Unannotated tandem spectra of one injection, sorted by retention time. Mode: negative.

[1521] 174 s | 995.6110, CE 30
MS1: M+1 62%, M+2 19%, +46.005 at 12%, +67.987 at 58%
Major, 10-100%: 279.233,476.278
Minor, 0-10%: 602.974,391.766,728.532,913.639,688.108,538.555,96.106,126.848

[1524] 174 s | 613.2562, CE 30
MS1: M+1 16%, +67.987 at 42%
Major, 10-100%: 280.236,477.281,279.233,545.270,485.282
Minor, 0-10%: 180.091,109.898,165.818

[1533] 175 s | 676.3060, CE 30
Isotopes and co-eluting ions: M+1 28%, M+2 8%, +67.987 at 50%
Major, 10-100%: 112.985
Minor, 0-10%: 255.233,180.972,633.720,340.284,360.000,91.033,82.933,416.081,545.479,146.076,492.729

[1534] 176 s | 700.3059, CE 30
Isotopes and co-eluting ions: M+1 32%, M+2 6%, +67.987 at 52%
Major, 10-100%: 112.985
Minor, 0-10%: 279.233,606.752,136.892,91.073,567.746,512.905,198.982,133.124,180.777,437.847,259.238,372.777,238.285

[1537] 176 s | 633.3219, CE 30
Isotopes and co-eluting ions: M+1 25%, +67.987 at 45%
Major, 10-100%: 112.985,113.988
Minor, 0-10%: 568.851,143.044,247.066,138.042,118.886

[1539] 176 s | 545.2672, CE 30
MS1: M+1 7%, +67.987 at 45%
Major, 10-100%: 280.236,279.233,163.076,477.281
Minor, 0-10%: 152.995,196.037,485.284,447.500,221.845,165.928,225.983

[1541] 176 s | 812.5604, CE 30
Major, 10-100%: 112.985,485.282,148.831,180.972,248.960,148.838,148.849
Minor, 0-10%: 148.855,148.843,148.825,148.819,553.788,148.814,248.899,159.203,645.906,199.003,695.937

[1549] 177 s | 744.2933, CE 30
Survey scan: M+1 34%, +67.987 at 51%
Major, 10-100%: 112.985,180.973
Minor, 0-10%: 355.970,79.098,395.687,431.388,181.983,136.819,229.906,650.924,652.871,104.033,405.119

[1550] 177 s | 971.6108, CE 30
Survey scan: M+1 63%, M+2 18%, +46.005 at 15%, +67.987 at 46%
Major, 10-100%: 279.233,476.278
Minor, 0-10%: 407.289,255.233,196.038,335.093,98.033,629.495,96.028,279.801,452.275,312.786,141.044

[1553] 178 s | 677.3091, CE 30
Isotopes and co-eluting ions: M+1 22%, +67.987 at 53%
Major, 10-100%: 112.985
Minor, 0-10%: 113.988,407.049,369.190,313.346,212.262,79.075

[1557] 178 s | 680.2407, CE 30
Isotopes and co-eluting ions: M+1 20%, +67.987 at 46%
Major, 10-100%: 279.233,476.277,148.837,148.827,544.266,148.846,148.818,148.855,148.809
Minor, 0-10%: 112.985,152.995,148.864,295.049,499.990,244.911,259.152,399.421,583.443

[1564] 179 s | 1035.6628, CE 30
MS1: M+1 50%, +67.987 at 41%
Major, 10-100%: 255.233,480.309
Minor, 0-10%: 391.695,242.079,529.434,398.780,178.837,96.878

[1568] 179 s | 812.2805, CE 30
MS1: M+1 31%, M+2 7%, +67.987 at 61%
Major, 10-100%: 112.985,485.283,180.973,248.960
Minor, 0-10%: 317.806,176.012,332.046,511.788,416.891,630.127,487.452,131.161,788.137,361.921,400.829

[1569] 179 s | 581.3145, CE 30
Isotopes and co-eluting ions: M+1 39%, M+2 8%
Major, 10-100%: 485.282
Minor, 0-10%: 577.871,335.175,104.864,179.162,427.227,504.848

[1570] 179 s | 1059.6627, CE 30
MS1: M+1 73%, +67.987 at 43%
Major, 10-100%: 255.232,279.233,504.308,480.309,878.465,903.934,295.864,386.147,763.040
Minor, 0-10%: 110.958,574.664,112.878,217.775

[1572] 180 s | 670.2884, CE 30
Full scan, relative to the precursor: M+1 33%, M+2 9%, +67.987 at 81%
Major, 10-100%: 174.956,146.961
Minor, 0-10%: 279.232,644.550,515.742,244.052,662.323,287.195,138.128,104.949

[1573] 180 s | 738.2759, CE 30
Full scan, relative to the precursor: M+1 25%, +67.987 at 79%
Major, 10-100%: 174.956,148.836,146.960
Minor, 0-10%: 148.841,148.823,148.828,148.847,148.817,148.811,148.853,234.075,540.136,292.864,148.876,201.027,82.895,172.044,338.878

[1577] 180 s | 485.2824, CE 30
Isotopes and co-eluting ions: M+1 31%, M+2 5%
Major, 10-100%: 485.282
Minor, 0-10%: 485.366,485.198

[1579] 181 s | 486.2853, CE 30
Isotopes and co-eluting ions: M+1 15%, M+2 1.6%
Major, 10-100%: 486.285
Minor, 0-10%: 173.490,470.255

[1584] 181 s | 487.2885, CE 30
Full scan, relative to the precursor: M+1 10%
Major, 10-100%: 487.289
Minor, 0-10%: 401.281,382.246

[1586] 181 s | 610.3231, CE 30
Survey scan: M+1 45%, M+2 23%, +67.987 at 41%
Major, 10-100%: 112.985,281.248,487.287,542.248,152.996,555.974,279.233,504.306,335.651,114.989,454.889,581.511,157.886,87.886,288.101,577.618,481.874

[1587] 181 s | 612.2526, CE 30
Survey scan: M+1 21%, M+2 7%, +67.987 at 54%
Major, 10-100%: 279.233,476.278,544.265
Minor, 0-10%: 486.286,152.995,196.037,262.010,408.294,214.048,409.712,169.078,333.307,285.129,108.094,595.263,399.969,347.213,76.883

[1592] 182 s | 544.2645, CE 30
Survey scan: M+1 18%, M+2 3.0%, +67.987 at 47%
Major, 10-100%: 279.233
Minor, 0-10%: 476.278,152.996,196.038,408.294,544.267,256.236,214.048,257.238,255.233,262.009

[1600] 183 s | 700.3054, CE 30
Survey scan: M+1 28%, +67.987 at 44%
Major, 10-100%: 112.985
Minor, 0-10%: 696.142,241.920,105.074,203.846,149.921,563.292

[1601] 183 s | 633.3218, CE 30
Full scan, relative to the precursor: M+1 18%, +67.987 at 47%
Major, 10-100%: 112.985,485.283,96.951,128.900,204.042,217.999

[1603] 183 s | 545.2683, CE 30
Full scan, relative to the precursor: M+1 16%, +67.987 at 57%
Major, 10-100%: 280.236,163.076,279.232
Minor, 0-10%: 477.280,152.996,409.367,534.779,94.964,246.135

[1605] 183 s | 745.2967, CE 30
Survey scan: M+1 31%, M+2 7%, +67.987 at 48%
Major, 10-100%: 112.985,148.836,148.828,148.817,148.847,148.841,148.823,148.812,148.853,673.726
Minor, 0-10%: 514.398,113.989,707.793,308.764,180.973,153.122,207.223,632.933

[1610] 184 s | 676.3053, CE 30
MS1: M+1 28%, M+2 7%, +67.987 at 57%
Major, 10-100%: 112.985
Minor, 0-10%: 255.234,180.974,286.118,301.141,637.953,314.088,166.160,244.742

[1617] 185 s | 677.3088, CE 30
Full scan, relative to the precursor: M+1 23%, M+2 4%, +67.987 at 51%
Major, 10-100%: 112.985,113.989
Minor, 0-10%: 75.882,456.051,342.170,82.069,342.266,185.200,110.926

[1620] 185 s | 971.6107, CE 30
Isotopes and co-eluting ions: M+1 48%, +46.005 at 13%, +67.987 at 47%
Major, 10-100%: 279.233,476.278
Minor, 0-10%: 407.173,315.177,740.701,422.488,227.042,182.207,140.967,174.115

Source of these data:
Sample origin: Helicoverpa armigera
Acquired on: Thermo Fusion Tribrid Orbitrap
Sample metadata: medium: artificial diet; treatment: artificial diet with rCanPI-7 protease inhibitor; method: negative mode; time: early response (0.5-6 h); material: whole larvae; chromatography: Reversed phase; ACQUITY UPLC HSS T3 (100 x 2.1mm,1.8um)
Title: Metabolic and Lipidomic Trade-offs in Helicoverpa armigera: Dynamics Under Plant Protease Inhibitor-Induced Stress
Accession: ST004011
